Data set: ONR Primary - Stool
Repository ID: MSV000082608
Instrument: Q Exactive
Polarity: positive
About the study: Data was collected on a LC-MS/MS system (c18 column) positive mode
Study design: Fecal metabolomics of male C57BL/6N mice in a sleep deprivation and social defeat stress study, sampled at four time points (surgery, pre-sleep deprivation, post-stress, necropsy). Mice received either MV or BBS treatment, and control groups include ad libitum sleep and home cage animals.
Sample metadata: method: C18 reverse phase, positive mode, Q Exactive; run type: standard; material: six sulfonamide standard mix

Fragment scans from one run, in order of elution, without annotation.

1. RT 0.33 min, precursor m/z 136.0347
<peaks>
56.965 : 8%
75.935 : 23%
76.933 : 29%
84.960 : 15%
93.946 : 12%
94.900 : 7%
94.944 : 10%
95.898 : 5%
99.003 : 19%
113.019 : 41%
116.961 : 6%
117.959 : 26%
122.019 : 100%
136.035 : 28%
</peaks>

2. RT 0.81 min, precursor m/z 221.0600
<peaks>
131.015 : 4%
185.083 : 21%
186.090 : 62%
221.058 : 100%
</peaks>

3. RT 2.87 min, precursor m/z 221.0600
<peaks>
107.060 : 2%
108.068 : 5%
169.063 : 2%
185.082 : 18%
186.090 : 51%
187.093 : 3%
221.059 : 100%
</peaks>

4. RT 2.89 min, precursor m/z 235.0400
<peaks>
53.014 : 9%
61.984 : 10%
235.038 : 100%
</peaks>

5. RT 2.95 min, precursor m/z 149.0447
<peaks>
55.907 : 9%
71.930 : 10%
73.047 : 11%
89.940 : 24%
91.057 : 11%
93.037 : 14%
107.950 : 26%
112.106 : 10%
121.028 : 42%
122.018 : 12%
125.961 : 27%
130.029 : 16%
130.966 : 23%
149.044 : 100%
</peaks>

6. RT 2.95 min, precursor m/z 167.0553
<peaks>
84.960 : 100%
102.970 : 18%
120.981 : 5%
142.967 : 2%
143.997 : 4%
149.045 : 18%
151.024 : 6%
167.055 : 44%
</peaks>

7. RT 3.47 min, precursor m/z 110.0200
<peaks>
67.054 : 7%
72.937 : 6%
77.999 : 17%
80.063 : 3%
81.070 : 4%
83.060 : 3%
87.004 : 100%
96.009 : 7%
98.977 : 3%
105.004 : 4%
</peaks>

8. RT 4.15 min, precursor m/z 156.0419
<peaks>
72.937 : 52%
73.938 : 3%
74.097 : 18%
74.931 : 3%
74.938 : 4%
90.948 : 21%
108.958 : 3%
113.964 : 62%
114.965 : 11%
115.964 : 16%
130.063 : 13%
131.974 : 23%
132.977 : 3%
156.042 : 100%
</peaks>

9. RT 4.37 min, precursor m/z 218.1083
<peaks>
202.077 : 1%
203.085 : 32%
204.089 : 1%
218.109 : 100%
</peaks>

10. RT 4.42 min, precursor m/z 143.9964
<peaks>
56.965 : 4%
78.997 : 2%
79.018 : 18%
84.960 : 83%
88.023 : 2%
97.008 : 12%
102.970 : 13%
104.009 : 2%
116.002 : 5%
120.023 : 23%
120.981 : 5%
121.966 : 12%
122.019 : 100%
</peaks>

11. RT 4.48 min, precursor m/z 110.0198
<peaks>
67.055 : 3%
72.937 : 3%
77.999 : 12%
87.004 : 100%
90.948 : 2%
96.009 : 9%
</peaks>

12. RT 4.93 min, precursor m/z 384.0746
<peaks>
101.045 : 3%
120.090 : 3%
191.904 : 3%
230.268 : 3%
292.085 : 3%
298.073 : 7%
316.083 : 26%
328.086 : 15%
334.096 : 4%
346.096 : 13%
384.075 : 100%
</peaks>

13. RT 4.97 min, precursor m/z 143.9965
<peaks>
62.929 : 11%
79.018 : 3%
84.960 : 75%
97.007 : 17%
102.970 : 10%
103.955 : 6%
120.023 : 21%
120.964 : 3%
120.980 : 3%
121.966 : 55%
122.019 : 100%
</peaks>

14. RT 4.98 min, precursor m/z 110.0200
<peaks>
72.937 : 7%
77.999 : 17%
87.004 : 100%
90.948 : 4%
96.009 : 6%
</peaks>

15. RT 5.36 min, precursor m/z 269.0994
<peaks>
184.112 : 15%
185.115 : 4%
212.106 : 34%
213.110 : 11%
240.101 : 3%
241.105 : 1%
269.099 : 100%
</peaks>

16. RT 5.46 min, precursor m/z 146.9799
<peaks>
64.928 : 20%
66.927 : 2%
95.891 : 2%
105.954 : 10%
121.965 : 3%
122.019 : 6%
123.023 : 3%
123.964 : 100%
124.015 : 40%
130.029 : 4%
134.906 : 3%
</peaks>

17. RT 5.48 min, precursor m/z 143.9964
<peaks>
56.965 : 3%
61.928 : 3%
62.929 : 15%
71.952 : 3%
79.018 : 3%
84.960 : 94%
97.007 : 12%
102.970 : 19%
103.955 : 8%
104.009 : 3%
120.023 : 21%
120.964 : 9%
121.966 : 88%
122.019 : 100%
</peaks>

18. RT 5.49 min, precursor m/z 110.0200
<peaks>
67.054 : 2%
69.070 : 7%
72.937 : 5%
77.999 : 14%
87.004 : 100%
90.947 : 4%
96.009 : 9%
</peaks>

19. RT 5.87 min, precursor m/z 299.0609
<peaks>
61.899 : 2%
95.123 : 3%
116.912 : 3%
203.257 : 3%
255.200 : 3%
281.051 : 14%
283.030 : 16%
285.027 : 5%
299.061 : 100%
</peaks>

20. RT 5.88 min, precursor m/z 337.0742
<peaks>
51.044 : 2%
75.072 : 2%
145.167 : 3%
337.073 : 100%
</peaks>

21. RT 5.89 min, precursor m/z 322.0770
<peaks>
281.050 : 13%
283.029 : 10%
299.061 : 100%
300.061 : 12%
</peaks>

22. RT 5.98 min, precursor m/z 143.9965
<peaks>
56.965 : 3%
60.958 : 4%
62.929 : 12%
70.013 : 7%
79.018 : 31%
84.960 : 69%
88.023 : 16%
97.008 : 9%
102.970 : 9%
103.956 : 9%
120.024 : 11%
120.965 : 8%
121.966 : 100%
122.019 : 69%
</peaks>

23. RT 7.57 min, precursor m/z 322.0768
<peaks>
267.000 : 3%
281.050 : 11%
283.029 : 13%
299.060 : 100%
300.061 : 13%
</peaks>

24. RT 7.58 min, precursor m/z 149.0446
<peaks>
80.948 : 22%
121.028 : 100%
130.029 : 29%
</peaks>

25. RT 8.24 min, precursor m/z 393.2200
<peaks>
53.986 : 5%
114.910 : 6%
233.173 : 7%
286.012 : 7%
307.135 : 11%
309.149 : 23%
311.164 : 9%
327.158 : 8%
329.176 : 100%
347.186 : 25%
</peaks>

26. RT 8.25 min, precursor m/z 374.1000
<peaks>
73.047 : 41%
74.047 : 4%
91.057 : 100%
92.056 : 4%
92.061 : 4%
93.054 : 20%
270.976 : 9%
285.008 : 15%
286.009 : 10%
287.006 : 46%
288.008 : 12%
305.020 : 3%
357.068 : 20%
358.070 : 8%
</peaks>

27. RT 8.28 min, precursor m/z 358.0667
<peaks>
67.039 : 6%
73.047 : 49%
88.895 : 6%
91.057 : 100%
93.054 : 35%
105.106 : 7%
117.920 : 7%
171.046 : 8%
285.010 : 8%
286.009 : 13%
287.007 : 46%
288.005 : 8%
358.067 : 29%
</peaks>

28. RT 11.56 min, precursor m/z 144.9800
<peaks>
62.929 : 25%
103.955 : 12%
121.966 : 100%
</peaks>

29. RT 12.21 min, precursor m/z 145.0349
<peaks>
62.929 : 6%
84.960 : 13%
97.007 : 8%
102.970 : 2%
103.955 : 3%
104.008 : 3%
121.966 : 30%
122.019 : 100%
145.035 : 2%
</peaks>
